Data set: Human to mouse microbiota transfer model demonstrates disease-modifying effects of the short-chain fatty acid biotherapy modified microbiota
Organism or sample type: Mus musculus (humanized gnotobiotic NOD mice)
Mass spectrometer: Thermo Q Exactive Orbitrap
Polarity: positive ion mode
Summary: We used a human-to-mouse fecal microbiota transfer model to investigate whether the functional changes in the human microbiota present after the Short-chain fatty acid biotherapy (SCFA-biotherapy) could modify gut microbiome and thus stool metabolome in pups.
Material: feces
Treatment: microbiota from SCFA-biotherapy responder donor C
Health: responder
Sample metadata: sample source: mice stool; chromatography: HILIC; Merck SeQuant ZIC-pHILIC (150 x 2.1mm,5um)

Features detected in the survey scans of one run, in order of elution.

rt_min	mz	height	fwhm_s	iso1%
12.47	174.0392	1.9e6	14	-
12.47	329.1827	1.9e6	18	-
12.47	173.0561	1.8e6	11	-
12.47	262.0927	1.6e6	21	-
12.47	410.1671	1.5e6	59	-
12.47	345.1295	1.4e6	21	-
12.47	152.0766	1.3e6	13	-
12.47	366.1309	1.2e6	11	-
12.47	229.0817	1.2e6	19	-
12.47	316.1515	1.1e6	28	-
12.47	254.1239	1.1e6	25	-
12.47	319.1623	1.1e6	9	-
12.47	267.1342	9.8e5	35	-
12.49	240.1235	3.9e6	12	-
12.49	168.9465	3.7e6	76	-
12.49	230.0641	1.4e6	20	-
12.49	309.1296	9.2e5	16	-
12.51	116.0366	1.8e6	7	-
12.51	116.1012	1.7e6	8	-
12.51	402.2398	1.6e6	41	-
12.51	321.1151	1.1e6	26	-
12.52	199.0714	1.0e6	15	-
12.54	116.1049	3.1e6	8	-
12.54	701.4939	2.6e6	52	-
12.55	173.0925	1.7e6	44	-
12.55	245.1500	1.2e6	29	-
12.57	177.0878	1.0e6	30	-
12.58	327.1577	2.9e6	23	-
12.58	171.1131	2.5e6	21	-
12.58	200.1764	1.9e6	24	-
12.58	234.1452	1.5e6	19	-
12.58	157.0974	1.4e6	27	-
12.58	167.0820	1.1e6	9	-
12.58	168.0658	9.4e5	5	-
12.60	702.4967	1.3e6	25	-
12.60	342.2390	1.2e6	14	-
12.61	224.0555	2.0e6	18	-
12.61	379.1714	1.7e6	20	-
12.63	176.1285	3.6e6	16	-
12.63	405.1360	1.1e6	16	-
12.63	227.1027	1.1e6	17	-
12.64	200.0274	5.1e6	15	-
12.64	196.0973	4.1e6	16	-
12.64	310.1502	2.9e6	21	-
12.64	162.0553	2.1e6	17	-
12.64	246.0376	1.7e6	13	-
12.64	345.1650	1.2e6	21	-
12.66	240.1345	1.5e6	20	-
12.66	322.1880	1.5e6	22	-
12.66	375.1764	1.1e6	22	-
12.66	297.0802	1.1e6	12	-
12.66	121.0813	9.5e5	9	-
12.67	284.0996	4.5e6	20	-
12.67	383.1545	3.5e6	24	-
12.67	390.1877	1.5e6	15	-
12.67	305.1514	9.3e5	23	-
12.69	160.0348	3.7e6	14	-
12.69	116.0524	2.6e6	14	-
12.69	229.1548	1.8e6	15	-
12.69	354.0574	1.6e6	17	-
12.69	128.9485	9.8e5	17	-
12.70	116.1055	4.0e6	5	-
12.70	273.1448	3.2e6	24	-
12.70	265.9991	1.6e6	14	-
12.70	247.1655	1.5e6	23	-
12.70	295.1278	1.2e6	15	-
12.70	333.1776	1.2e6	9	-
12.72	259.0926	2.1e6	35	-
12.72	231.1459	1.1e6	19	-
12.72	216.0973	9.4e5	17	-
12.72	190.1179	9.3e5	13	-
12.73	411.0573	4.4e6	57	-
12.73	340.1871	4.4e6	15	18
12.73	268.0929	3.6e6	45	-
12.73	224.0921	2.6e6	15	-
12.73	407.1055	1.7e6	22	-
12.73	238.1918	1.4e6	33	-
12.73	237.0855	1.2e6	19	-
12.73	122.0893	1.1e6	10	-
12.73	285.1569	9.9e5	10	-
12.73	106.9717	9.0e5	12	-
12.75	288.2034	4.3e6	19	-
12.75	245.1135	2.7e6	50	-
12.75	363.1768	1.4e6	25	-
12.75	306.0812	1.4e6	21	-
12.75	195.1132	1.2e6	15	-
12.75	422.1670	9.4e5	5	-
12.76	289.1396	2.1e6	32	-
12.76	433.0394	1.8e6	58	-
12.76	242.1026	1.4e6	19	-
12.76	367.1502	1.3e6	28	-
12.76	439.1875	1.3e6	45	-
12.76	188.1763	9.5e5	41	-
12.76	294.1188	8.9e5	5	-
12.78	337.1623	2.5e6	15	-
12.78	186.1130	1.7e6	15	-
12.78	247.0580	1.7e6	25	-
12.78	380.1811	1.4e6	18	-
12.78	172.0720	1.2e6	13	-
12.78	308.1610	1.2e6	30	-
